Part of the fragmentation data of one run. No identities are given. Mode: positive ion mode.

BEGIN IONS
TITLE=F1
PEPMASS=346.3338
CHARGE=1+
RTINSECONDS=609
79.103 77
82.030 42
96.110 106
109.141 106
110.127 99
111.123 138
116.152 43
128.088 61
135.142 358
137.141 59
149.013 106
150.092 62
153.094 57
154.123 94
171.173 93
174.195 56
193.232 68
202.175 45
204.149 72
207.184 52
232.251 104
249.161 56
269.201 45
270.332 39
272.304 999
286.062 102
287.062 41
290.316 240
328.343 605
329.379 49
END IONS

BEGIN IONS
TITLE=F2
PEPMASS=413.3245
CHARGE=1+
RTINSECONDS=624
102.118 135
133.036 97
169.151 44
181.050 66
183.036 79
219.191 71
229.101 48
247.161 76
255.063 116
257.242 151
269.150 109
273.928 81
279.061 79
281.332 54
282.336 101
287.322 48
295.293 66
297.302 177
301.250 102
302.255 61
312.228 47
331.396 129
341.091 212
345.145 194
352.434 479
353.343 146
355.399 156
368.291 98
369.306 134
377.344 53
381.369 44
383.787 108
385.468 119
386.461 108
395.389 999
396.437 337
END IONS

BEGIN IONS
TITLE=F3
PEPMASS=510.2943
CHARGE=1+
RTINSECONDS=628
104.107 277
167.980 401
184.074 61
341.199 22
449.241 999
467.252 41
510.293 894
END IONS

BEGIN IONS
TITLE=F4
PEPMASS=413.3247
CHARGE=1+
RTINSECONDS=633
129.106 213
183.209 51
185.167 134
189.074 66
223.145 217
237.251 43
255.193 75
257.260 39
270.194 264
285.352 93
299.369 65
301.054 226
312.255 142
313.210 236
314.209 67
318.180 118
328.282 111
331.030 171
338.337 123
340.313 45
341.101 57
344.341 58
345.042 224
349.203 74
352.423 76
355.398 129
356.304 198
357.269 79
367.080 50
378.413 138
385.181 96
386.001 39
394.403 59
395.402 999
396.333 66
404.411 53
END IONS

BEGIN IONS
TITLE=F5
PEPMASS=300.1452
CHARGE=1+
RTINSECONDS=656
180.047 6
185.156 6
245.081 5
263.121 6
268.265 15
269.268 5
282.244 15
300.145 999
END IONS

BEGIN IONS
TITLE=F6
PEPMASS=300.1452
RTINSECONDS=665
97.122 6
118.092 6
152.163 7
180.043 6
244.893 5
268.264 11
282.282 7
300.145 999
END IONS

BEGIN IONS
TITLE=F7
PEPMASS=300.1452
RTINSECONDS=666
108.140 83
180.161 51
188.162 117
197.131 25
211.196 43
226.112 31
240.219 179
243.215 30
255.181 48
268.228 525
281.203 83
283.245 999
END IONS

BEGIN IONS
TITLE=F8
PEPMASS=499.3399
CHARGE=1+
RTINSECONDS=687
133.176 104
181.054 142
186.145 113
233.180 144
237.225 88
269.001 175
285.253 76
305.093 72
306.845 261
315.240 107
351.325 111
353.122 94
358.796 114
367.339 279
369.355 124
372.172 109
383.283 94
398.442 116
415.094 180
417.134 576
418.247 84
423.068 209
436.527 131
438.538 81
439.322 628
440.386 282
441.420 573
452.437 160
453.458 107
463.251 107
473.432 80
480.535 283
481.461 999
482.310 223
482.926 167
490.923 142
END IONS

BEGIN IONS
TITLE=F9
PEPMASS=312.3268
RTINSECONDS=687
311.266 42
311.315 418
312.275 126
312.326 999
312.364 82
END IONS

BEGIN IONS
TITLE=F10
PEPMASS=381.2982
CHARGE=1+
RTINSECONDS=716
380.258 11
380.313 15
380.351 999
381.260 16
381.299 691
381.354 253
END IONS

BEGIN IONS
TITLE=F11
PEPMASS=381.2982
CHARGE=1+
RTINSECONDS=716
128.945 43
131.161 50
135.149 99
137.136 172
152.177 86
153.131 35
157.104 35
165.202 141
178.182 42
191.225 40
213.190 87
239.182 97
247.287 107
251.176 150
253.231 36
257.303 31
261.292 61
275.264 62
289.246 88
293.301 56
294.335 70
303.358 74
313.002 103
315.240 609
321.277 85
322.346 136
323.226 123
331.378 43
337.259 40
345.392 205
346.382 50
349.426 133
353.390 123
362.300 40
363.407 999
364.344 115
END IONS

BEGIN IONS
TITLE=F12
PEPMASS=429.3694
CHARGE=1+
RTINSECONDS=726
149.133 51
161.181 63
165.132 53
168.024 97
175.085 70
213.189 54
229.289 86
237.106 69
251.294 45
253.290 62
255.203 66
269.213 57
288.874 85
295.235 37
302.067 66
309.792 59
319.137 152
321.299 89
324.337 52
327.072 49
341.025 999
342.353 96
345.096 151
351.284 38
353.423 40
358.790 76
369.423 152
371.148 338
383.284 47
384.785 122
395.327 38
397.386 204
411.477 520
412.480 308
420.752 49
422.938 39
END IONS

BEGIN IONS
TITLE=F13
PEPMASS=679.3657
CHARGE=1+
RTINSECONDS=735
177.163 35
235.264 27
265.163 27
291.284 39
292.273 23
309.188 28
316.171 21
353.113 27
424.231 40
425.345 22
449.695 24
535.456 49
538.567 50
573.231 49
574.339 30
589.317 24
617.529 29
618.487 27
619.357 35
659.318 45
660.427 120
661.513 999
662.552 955
END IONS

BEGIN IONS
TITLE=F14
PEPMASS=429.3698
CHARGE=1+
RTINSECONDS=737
114.098 55
121.123 57
147.153 154
165.133 108
168.022 145
173.201 182
175.052 105
185.181 121
229.193 119
281.248 70
287.230 187
294.214 48
312.318 96
318.930 191
323.314 80
327.697 123
341.079 999
342.101 441
345.220 45
346.379 88
347.174 70
354.763 57
358.977 113
366.884 112
368.753 66
370.705 152
371.369 320
372.310 63
383.468 66
384.286 37
392.474 46
395.309 57
400.777 152
410.878 200
412.444 259
420.856 104
END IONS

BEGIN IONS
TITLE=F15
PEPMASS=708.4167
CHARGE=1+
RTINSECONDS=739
184.073 292
277.275 95
302.266 127
303.216 119
365.329 85
379.071 97
382.440 167
399.370 64
415.173 70
432.367 215
435.244 124
451.415 136
452.301 97
468.414 80
483.422 96
488.473 118
524.400 227
531.195 153
536.359 148
541.422 217
545.607 107
566.715 144
573.611 77
620.388 185
621.407 999
623.093 142
629.528 146
632.711 269
647.448 231
648.530 111
649.484 256
650.558 297
679.598 112
689.503 507
690.617 360
691.640 842
END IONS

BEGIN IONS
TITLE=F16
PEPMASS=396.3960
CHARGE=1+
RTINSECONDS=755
144.930 340
155.814 398
166.844 374
203.087 326
215.869 369
223.802 393
239.056 326
268.089 381
323.994 370
335.228 337
336.327 999
383.158 334
384.466 392
END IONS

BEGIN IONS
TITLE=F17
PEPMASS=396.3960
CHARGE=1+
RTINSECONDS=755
97.079 87
123.103 151
144.180 87
179.092 31
193.078 49
230.199 174
237.261 26
242.036 53
266.140 145
268.215 112
307.193 37
312.154 75
313.810 57
326.013 46
337.377 107
338.420 25
351.363 152
352.347 213
353.343 160
364.297 296
378.427 691
379.383 999
380.459 91
387.814 77
END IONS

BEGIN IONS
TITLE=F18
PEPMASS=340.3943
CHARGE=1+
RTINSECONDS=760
102.091 11
256.265 19
257.267 86
258.271 70
340.394 999
END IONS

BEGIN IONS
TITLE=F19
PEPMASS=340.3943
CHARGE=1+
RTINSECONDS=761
74.098 23
256.257 226
257.278 999
258.262 187
258.881 22
280.276 43
305.211 21
312.351 26
322.394 55
END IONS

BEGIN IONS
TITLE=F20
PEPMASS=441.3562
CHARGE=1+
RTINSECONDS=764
133.038 61
165.088 26
177.176 32
181.197 31
209.197 59
214.087 28
215.139 41
227.188 45
235.232 60
239.201 31
269.164 33
271.242 28
291.316 54
296.258 30
301.229 29
302.235 46
314.034 53
315.162 999
315.945 68
335.316 50
354.342 32
359.016 45
359.984 20
375.900 26
380.936 149
405.825 42
409.455 65
423.404 284
END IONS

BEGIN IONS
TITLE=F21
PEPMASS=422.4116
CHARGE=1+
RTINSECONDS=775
88.113 399
122.979 115
137.097 42
165.155 180
174.175 101
177.207 587
179.129 299
191.177 185
211.165 94
264.295 345
268.311 299
271.968 229
290.241 654
291.278 56
295.215 25
310.320 244
321.182 445
332.340 90
338.088 67
340.393 543
344.213 518
345.351 109
348.295 577
364.449 443
365.309 516
381.406 354
386.398 421
387.465 178
389.424 460
390.433 598
403.452 170
405.371 999
END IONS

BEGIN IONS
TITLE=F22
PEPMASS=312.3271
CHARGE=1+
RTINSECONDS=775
311.259 14
311.297 48
312.272 309
312.299 33
312.327 999
312.364 115
END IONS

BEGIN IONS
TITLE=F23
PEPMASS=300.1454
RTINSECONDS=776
90.900 7
115.118 7
146.856 7
218.266 7
250.246 7
268.263 12
300.145 999
END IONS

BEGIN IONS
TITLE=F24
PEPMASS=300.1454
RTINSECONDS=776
81.036 112
99.118 59
137.059 84
199.106 24
215.139 63
237.064 128
240.152 162
241.274 89
256.137 48
258.227 75
259.112 35
268.335 573
273.145 92
282.259 907
283.265 999
END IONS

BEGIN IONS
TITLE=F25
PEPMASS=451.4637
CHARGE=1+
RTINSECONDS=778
123.072 65
131.107 36
141.175 51
215.269 39
229.175 31
231.012 37
259.134 66
267.161 58
269.267 115
283.187 51
284.194 34
289.223 55
310.788 126
329.363 53
345.381 84
349.278 88
351.286 44
352.300 35
353.143 137
357.426 53
362.724 72
367.010 32
369.282 159
370.183 92
375.342 37
377.292 36
380.807 97
383.187 75
391.336 104
394.420 55
409.474 39
415.416 96
420.353 80
433.492 999
434.473 154
445.431 35
END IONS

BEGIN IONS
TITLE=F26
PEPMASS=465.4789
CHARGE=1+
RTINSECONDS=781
109.130 286
168.043 497
172.113 303
180.132 137
209.266 325
225.177 191
234.958 229
251.144 263
253.224 477
278.004 346
284.107 59
299.354 187
318.341 90
321.812 292
329.386 172
333.678 289
344.249 110
351.290 59
363.231 510
381.060 172
383.116 194
391.446 194
393.705 323
395.719 316
397.394 298
398.281 173
403.437 160
406.807 368
407.493 257
419.688 370
422.848 161
433.047 101
437.528 361
438.522 158
448.502 999
450.536 150
END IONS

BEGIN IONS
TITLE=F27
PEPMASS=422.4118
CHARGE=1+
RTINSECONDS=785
111.111 74
123.097 87
129.078 76
155.013 124
222.215 45
249.225 40
252.246 75
266.216 162
267.208 42
271.084 54
280.182 147
281.350 238
295.260 94
303.331 200
304.019 291
310.172 106
321.309 203
330.383 347
336.375 29
337.241 82
340.116 394
349.348 125
350.950 25
361.435 59
362.384 249
363.267 58
365.291 391
376.453 149
378.175 141
387.401 289
390.319 31
393.197 79
403.125 172
404.459 999
414.097 148
END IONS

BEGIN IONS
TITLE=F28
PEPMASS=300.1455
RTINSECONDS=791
116.101 8
135.071 7
197.094 7
266.956 6
268.266 13
300.145 999
END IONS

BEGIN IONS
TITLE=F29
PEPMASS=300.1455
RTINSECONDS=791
111.017 58
155.146 50
171.129 210
198.246 53
204.056 55
218.254 24
225.201 51
240.221 48
242.020 104
268.273 117
281.255 120
282.330 999
283.196 397
END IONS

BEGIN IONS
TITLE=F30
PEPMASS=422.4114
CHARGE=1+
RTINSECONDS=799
138.177 63
140.182 24
154.999 51
171.151 53
176.229 54
184.152 63
223.263 150
228.111 189
240.106 179
245.275 48
272.238 145
279.159 170
289.336 184
304.963 66
310.283 67
312.199 127
319.322 190
324.139 42
336.958 136
340.382 373
341.004 141
344.181 108
350.368 293
362.269 305
363.244 184
365.348 249
367.754 82
370.366 93
378.308 309
379.231 78
381.245 54
404.169 848
405.335 999
END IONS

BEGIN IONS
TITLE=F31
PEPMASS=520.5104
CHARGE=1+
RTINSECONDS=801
121.146 23
228.253 145
229.221 21
252.311 35
264.313 78
280.274 42
292.272 52
310.354 122
357.191 21
386.725 29
397.354 29
439.081 27
461.426 29
462.517 20
464.315 27
490.737 20
502.514 999
503.395 632
504.325 24
511.444 69
END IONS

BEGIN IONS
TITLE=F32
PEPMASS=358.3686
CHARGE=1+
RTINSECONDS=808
87.016 58
118.063 56
122.087 118
186.226 230
205.133 49
245.006 82
246.227 74
268.313 999
274.293 172
299.167 102
314.331 168
END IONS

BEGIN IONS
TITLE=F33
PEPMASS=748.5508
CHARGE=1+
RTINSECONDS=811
184.025 938
476.365 321
492.374 37
494.343 999
496.346 24
504.398 300
522.373 797
523.157 36
570.704 36
571.668 35
607.597 50
713.223 36
730.520 206
731.422 23
END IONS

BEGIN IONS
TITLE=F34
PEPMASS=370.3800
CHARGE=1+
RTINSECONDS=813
108.885 477
170.142 397
175.041 426
190.234 441
280.136 508
298.295 462
352.320 999
END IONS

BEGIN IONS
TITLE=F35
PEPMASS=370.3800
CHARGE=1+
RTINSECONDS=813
106.076 35
132.055 31
141.089 38
145.189 30
147.070 21
150.154 27
151.023 35
201.203 46
206.118 56
208.183 37
227.174 999
239.224 23
254.242 29
260.251 27
265.322 29
282.145 49
283.176 71
286.270 60
295.348 38
306.295 45
312.212 94
313.154 25
325.338 53
327.173 49
328.201 57
335.159 39
339.411 23
352.301 819
353.250 574
END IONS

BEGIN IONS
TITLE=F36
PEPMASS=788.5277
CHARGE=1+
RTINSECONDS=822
184.083 25
726.602 41
727.733 20
728.575 30
729.571 27
770.580 999
771.584 345
END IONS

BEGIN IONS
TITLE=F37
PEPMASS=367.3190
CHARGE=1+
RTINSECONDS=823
83.111 56
99.109 37
109.090 88
120.072 33
133.005 77
165.189 60
181.215 61
192.965 33
225.082 48
229.184 21
230.085 84
251.275 115
253.163 39
256.086 61
279.266 35
293.302 95
295.272 195
306.345 160
310.309 36
321.362 123
325.315 50
332.354 58
334.289 37
337.659 51
339.286 121
348.316 87
349.415 999
END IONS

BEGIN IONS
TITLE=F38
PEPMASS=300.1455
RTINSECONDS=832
84.061 145
85.067 45
145.014 36
166.045 41
167.200 23
174.119 185
228.277 120
240.186 67
246.231 30
253.181 46
257.103 119
264.294 22
268.253 248
282.294 999
283.205 987
END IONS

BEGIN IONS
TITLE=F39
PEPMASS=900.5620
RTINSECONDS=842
221.075 170
291.354 65
292.197 71
294.183 227
297.107 113
366.372 25
386.118 147
435.244 144
467.194 84
509.425 170
569.501 42
576.493 69
634.372 28
683.254 67
699.351 105
810.675 43
812.020 132
813.719 121
815.869 273
818.479 59
840.480 999
841.209 47
842.016 93
842.706 465
862.457 74
864.645 156
868.547 349
870.540 125
872.121 238
882.600 178
883.673 485
END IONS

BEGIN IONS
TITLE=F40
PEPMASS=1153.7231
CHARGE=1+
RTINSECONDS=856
463.254 285
555.763 165
565.545 99
575.359 123
623.581 238
635.832 104
710.336 186
752.537 449
771.660 226
791.540 999
799.720 436
898.141 215
909.294 187
949.824 77
1000.118 350
1037.767 665
1039.789 185
1056.058 48
1057.183 106
1068.184 940
1068.815 228
1071.067 158
1072.529 270
1080.624 146
1091.935 319
1095.477 283
1107.165 774
1109.063 300
1117.921 167
1135.508 863
1136.788 549
1152.048 210
END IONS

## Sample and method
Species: Homo sapiens
MS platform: LTQ Orbitrap Velos
Material: cells
Time: 48 h
Strain: HEK293T
Treatment: viral protein NSP4 plasmid
Dataset: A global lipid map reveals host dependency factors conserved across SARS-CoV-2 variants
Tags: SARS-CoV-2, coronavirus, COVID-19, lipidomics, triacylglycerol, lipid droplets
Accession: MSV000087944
